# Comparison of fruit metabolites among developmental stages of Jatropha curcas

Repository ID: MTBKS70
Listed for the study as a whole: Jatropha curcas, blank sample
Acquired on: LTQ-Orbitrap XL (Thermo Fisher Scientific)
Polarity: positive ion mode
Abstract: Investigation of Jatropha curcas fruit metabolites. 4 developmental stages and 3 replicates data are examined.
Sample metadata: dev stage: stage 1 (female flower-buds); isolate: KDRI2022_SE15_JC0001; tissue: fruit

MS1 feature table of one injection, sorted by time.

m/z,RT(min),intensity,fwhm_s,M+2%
328.248,37.77,3.0e5,13,-
522.355,37.77,2.5e5,37,-
333.203,37.81,2.4e5,11,-
1118.722,37.81,1.4e5,271,-
349.177,37.81,1.3e5,13,-
471.347,37.90,4.5e5,13,5
453.336,37.90,1.6e5,13,-
489.357,37.93,1.9e5,13,-
951.604,37.93,1.7e5,17,16
455.352,37.93,1.0e5,13,-
933.593,37.93,9.8e4,15,26
483.271,37.96,5.3e5,30,2
500.298,37.96,9.7e4,32,-
465.261,37.99,5.3e5,30,-
311.258,37.99,1.8e5,32,-
505.253,37.99,9.9e4,30,-
295.226,38.02,6.9e5,17,2
330.264,38.02,5.6e5,15,-
335.219,38.02,2.3e5,17,-
447.250,38.02,1.2e5,30,-
351.193,38.02,1.1e5,15,-
344.279,38.02,1.1e5,15,-
369.263,38.05,3.3e5,11,-
409.256,38.05,1.2e5,11,-
389.229,38.11,2.8e5,11,-
449.229,38.11,2.2e5,28,-
463.232,38.11,1.2e5,15,-
223.096,38.11,9.7e4,13,-
405.203,38.11,9.3e4,11,-
333.203,38.21,7.8e5,13,-
275.200,38.21,6.7e5,13,-
311.221,38.21,4.2e5,13,-
643.417,38.21,3.7e5,10,7
349.177,38.21,3.5e5,13,5
213.148,38.21,1.7e5,15,-
199.133,38.21,1.5e5,13,-
181.122,38.21,9.6e4,10,-
235.184,38.21,8.7e4,19,-
195.138,38.24,1.1e5,13,-
739.368,38.27,2.5e5,13,10
